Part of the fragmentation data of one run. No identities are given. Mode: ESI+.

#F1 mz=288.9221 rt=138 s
- minor, ≤ 15 %: 79.053, 134.047, 149.080, 150.065, 163.072, 164.093, 170.095, 174.077, 287.160
- intermediate, 15–50 %: 192.105
- dominant, > 50 %: 191.103

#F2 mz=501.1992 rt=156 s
- minor, ≤ 15 %: 84.082, 173.128, 240.135, 271.131, 281.067, 305.156, 325.089, 349.181, 351.107, 369.124, 394.208
- intermediate, 15–50 %: 307.081, 393.211
- dominant, > 50 %: 501.198

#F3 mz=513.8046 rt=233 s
- minor, ≤ 15 %: 80.053, 86.097, 87.043, 102.066, 110.069, 124.079, 129.101, 131.069, 134.089, 146.093, 155.099, 178.116, 179.116, 221.138, 222.141, 265.166, 309.188, 331.176, 419.226
- intermediate, 15–50 %: 144.076, 166.089
- dominant, > 50 %: 89.059, 133.085, 177.111

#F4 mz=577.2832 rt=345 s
- minor, ≤ 15 %: 312.130, 313.124, 329.135
- intermediate, 15–50 %: 142.938
- dominant, > 50 %: 311.126

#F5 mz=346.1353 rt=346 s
- minor, ≤ 15 %: 137.920, 138.916, 156.929, 174.936, 190.952, 192.882, 225.152, 243.164, 261.171, 279.183, 305.110, 323.118, 341.132
- intermediate, 15–50 %: 172.941
- dominant, > 50 %: 136.921, 154.931

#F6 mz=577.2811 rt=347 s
- minor, ≤ 15 %: 313.122, 329.134
- intermediate, 15–50 %: 142.938, 312.130
- dominant, > 50 %: 311.126

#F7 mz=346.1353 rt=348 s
- minor, ≤ 15 %: 138.916, 155.932, 156.928, 190.951, 225.152, 243.162, 261.172, 279.185, 305.109, 323.120, 341.130, 342.129
- intermediate, 15–50 %: 172.941
- dominant, > 50 %: 136.921, 154.931

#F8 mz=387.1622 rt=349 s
- minor, ≤ 15 %: 138.917, 156.927, 190.953, 225.156, 243.163, 272.833, 290.847, 306.112, 308.857, 323.119, 324.126, 359.136
- intermediate, 15–50 %: 172.942, 305.108, 341.130
- dominant, > 50 %: 136.921, 154.931

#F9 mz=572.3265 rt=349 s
- minor, ≤ 15 %: 122.951, 290.146, 291.136, 307.166, 329.137, 522.312
- intermediate, 15–50 %: 142.938
- dominant, > 50 %: 120.956, 289.145, 311.125

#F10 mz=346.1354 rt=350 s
- minor, ≤ 15 %: 120.924, 138.918, 156.927, 190.954, 192.879, 208.964, 225.157, 243.163, 261.178, 305.109, 306.113, 323.121, 341.137
- intermediate, 15–50 %: 172.941
- dominant, > 50 %: 136.921, 154.931

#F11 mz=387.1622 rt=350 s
- minor, ≤ 15 %: 138.919, 156.929, 190.951, 192.879, 225.150, 228.899, 243.160, 261.170, 272.836, 306.113, 324.123, 342.132, 359.134
- intermediate, 15–50 %: 172.942, 305.109, 323.119, 341.130
- dominant, > 50 %: 136.921, 154.931

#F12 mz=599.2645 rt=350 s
- minor, ≤ 15 %: 162.037, 204.060, 312.129, 313.125, 314.127, 329.138, 336.150, 596.277, 599.263
- intermediate, 15–50 %: 142.938
- dominant, > 50 %: 311.126

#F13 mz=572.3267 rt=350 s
- minor, ≤ 15 %: 138.967, 290.146, 313.844, 522.315
- intermediate, 15–50 %: 142.939
- dominant, > 50 %: 120.956, 289.143, 311.126

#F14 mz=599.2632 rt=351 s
- minor, ≤ 15 %: 313.124, 329.136, 599.262
- intermediate, 15–50 %: 142.938, 312.129
- dominant, > 50 %: 311.126

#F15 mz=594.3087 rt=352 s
- minor, ≤ 15 %: 142.937, 256.868, 274.878, 312.128, 313.124, 329.136
- dominant, > 50 %: 311.125

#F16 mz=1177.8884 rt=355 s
- minor, ≤ 15 %: 339.268, 359.285, 376.293, 767.583, 785.593, 786.597
- intermediate, 15–50 %: 358.282, 375.289
- dominant, > 50 %: 357.279

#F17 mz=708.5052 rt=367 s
- minor, ≤ 15 %: 87.045, 90.065, 117.093, 131.073, 134.090, 147.083, 149.098, 178.120, 193.124, 209.121, 219.126, 221.142, 233.193, 253.148, 259.211, 260.215, 265.169, 275.243, 279.166, 297.180, 303.240, 309.197, 321.247, 353.225, 579.349, 585.412, 629.434, 691.477, 692.476, 708.504
- intermediate, 15–50 %: 89.061, 175.100
- dominant, > 50 %: 133.088, 177.115

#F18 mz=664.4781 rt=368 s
- minor, ≤ 15 %: 87.045, 134.092, 147.082, 171.118, 175.098, 178.118, 191.109, 192.112, 193.123, 209.122, 219.124, 221.143, 233.197, 235.136, 259.215, 265.171, 277.221, 299.197, 303.242, 304.239, 327.209, 333.168, 353.224, 429.253, 497.348, 585.404, 586.406, 595.269, 632.401, 632.890, 647.454, 664.480
- intermediate, 15–50 %: 89.061, 131.073, 177.115
- dominant, > 50 %: 133.088

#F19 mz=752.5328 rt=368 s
- minor, ≤ 15 %: 87.045, 131.072, 134.091, 147.083, 149.098, 176.104, 178.119, 191.110, 193.126, 209.120, 219.127, 222.145, 233.194, 235.139, 259.210, 265.168, 303.238, 309.196, 321.249, 353.224, 585.412, 629.438, 735.501, 736.508
- intermediate, 15–50 %: 89.061, 175.099, 221.142, 752.532
- dominant, > 50 %: 133.088, 177.115

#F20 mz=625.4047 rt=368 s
- minor, ≤ 15 %: 89.061, 133.088, 177.115, 221.143, 393.981, 455.995, 476.006, 477.999, 525.299, 540.017, 541.018, 558.028, 569.327, 588.361, 625.406
- intermediate, 15–50 %: 623.045
- dominant, > 50 %: 622.042

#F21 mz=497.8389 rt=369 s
- minor, ≤ 15 %: 87.047, 102.071, 124.085, 131.075, 134.094, 152.126, 166.096, 173.103, 199.101, 221.146, 239.158, 243.130, 261.141, 394.229, 407.222, 438.258, 465.265, 482.285, 496.281
- intermediate, 15–50 %: 144.082, 147.086, 191.113, 259.216, 305.169, 349.197, 393.225, 437.254, 451.250, 481.283, 495.276
- dominant, > 50 %: 89.063, 133.091, 177.119

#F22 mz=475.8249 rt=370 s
- minor, ≤ 15 %: 87.047, 102.071, 121.070, 124.085, 144.082, 155.105, 166.097, 217.112, 235.142, 243.129, 259.217, 363.194, 377.208, 452.253, 465.260
- intermediate, 15–50 %: 173.102, 177.118, 191.113, 261.144, 305.170, 349.198, 393.226, 394.228, 407.222, 438.257, 451.250
- dominant, > 50 %: 89.063, 133.091, 147.086, 437.254

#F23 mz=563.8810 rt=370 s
- minor, ≤ 15 %: 80.057, 87.047, 102.071, 124.086, 131.076, 134.094, 155.105, 173.103, 175.104, 178.123, 188.111, 191.114, 259.216, 305.170, 327.215, 349.198, 451.251, 482.285, 495.278, 526.315, 539.306
- intermediate, 15–50 %: 144.082, 147.086, 166.097, 221.146, 393.225, 437.254, 481.282, 525.310
- dominant, > 50 %: 89.063, 133.091, 177.119

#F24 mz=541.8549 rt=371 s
- minor, ≤ 15 %: 80.056, 87.045, 102.070, 124.081, 131.072, 134.092, 173.100, 175.101, 188.105, 191.108, 199.099, 221.142, 259.212, 261.135, 287.152, 305.163, 363.186, 394.218, 451.237, 482.279, 495.266, 526.301, 540.293
- intermediate, 15–50 %: 144.079, 147.082, 166.091, 349.193, 393.218, 437.244, 481.272, 525.300, 539.291
- dominant, > 50 %: 89.061, 133.088, 177.115

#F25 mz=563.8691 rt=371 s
- minor, ≤ 15 %: 87.045, 102.068, 124.084, 131.071, 134.093, 146.094, 155.101, 173.100, 175.103, 178.118, 188.106, 191.110, 210.120, 221.143, 259.210, 265.166, 305.162, 349.189, 393.217, 407.220, 451.239, 482.278, 495.266, 526.302, 539.298
- intermediate, 15–50 %: 144.079, 147.082, 166.092, 177.115, 437.247, 481.271, 525.298
- dominant, > 50 %: 89.060, 133.088

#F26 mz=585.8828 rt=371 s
- minor, ≤ 15 %: 87.046, 124.082, 131.072, 134.091, 147.083, 149.100, 155.100, 168.111, 178.120, 188.105, 191.108, 221.142, 243.123, 259.211, 305.162, 349.188, 437.243, 438.248, 451.243, 479.263, 495.269, 539.300, 570.356, 583.377, 584.323
- intermediate, 15–50 %: 102.069, 144.079, 166.093, 393.217, 481.273, 525.300, 569.329, 583.322
- dominant, > 50 %: 89.061, 133.087, 177.115

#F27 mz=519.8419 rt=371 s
- minor, ≤ 15 %: 80.056, 86.102, 119.089, 125.001, 134.090, 144.079, 147.086, 155.102, 166.095, 167.982, 185.076, 191.109, 199.100, 209.122, 235.102, 261.134, 277.104, 305.163, 316.195, 347.176, 349.197, 377.200, 393.218, 407.212, 437.245, 451.247, 461.219
- intermediate, 15–50 %: 89.061, 133.088, 177.113, 481.273
- dominant, > 50 %: 184.076

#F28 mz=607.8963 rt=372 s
- minor, ≤ 15 %: 87.045, 90.063, 124.083, 134.092, 147.083, 173.100, 175.097, 188.105, 196.149, 199.098, 233.191, 259.207, 265.168, 327.201, 349.198, 393.214, 437.242, 495.260, 495.317, 526.304
- intermediate, 15–50 %: 144.080, 166.092, 221.141, 316.195, 481.270, 525.303, 569.322
- dominant, > 50 %: 89.061, 133.088, 177.113

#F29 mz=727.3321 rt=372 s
- minor, ≤ 15 %: 607.385, 625.391, 626.394, 627.400, 628.397
- dominant, > 50 %: 727.332

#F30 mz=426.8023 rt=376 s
- minor, ≤ 15 %: 95.085, 109.098, 183.171, 223.137, 225.149, 242.152, 243.159, 252.266, 254.213, 259.158, 261.172, 267.182, 270.275, 272.221, 277.168, 282.170, 284.152, 285.193, 286.196, 298.167, 303.204, 311.172, 312.179, 314.165, 320.202, 329.184, 332.170, 399.217
- intermediate, 15–50 %: 90.054, 241.147, 346.189
- dominant, > 50 %: 266.178, 284.190, 302.199, 310.168, 328.178

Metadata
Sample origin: Homo sapiens
Acquired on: maXis
Preparation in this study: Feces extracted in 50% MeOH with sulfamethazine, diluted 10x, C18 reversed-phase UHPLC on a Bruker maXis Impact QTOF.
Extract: 50% methanol
Method: C18 RP-UHPLC, Bruker maXis Impact
Clinical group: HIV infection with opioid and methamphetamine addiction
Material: feces
Treatment: no buffer
Title: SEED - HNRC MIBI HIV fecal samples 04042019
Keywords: CMI, SEED, HIV, fecal, Human
Accession: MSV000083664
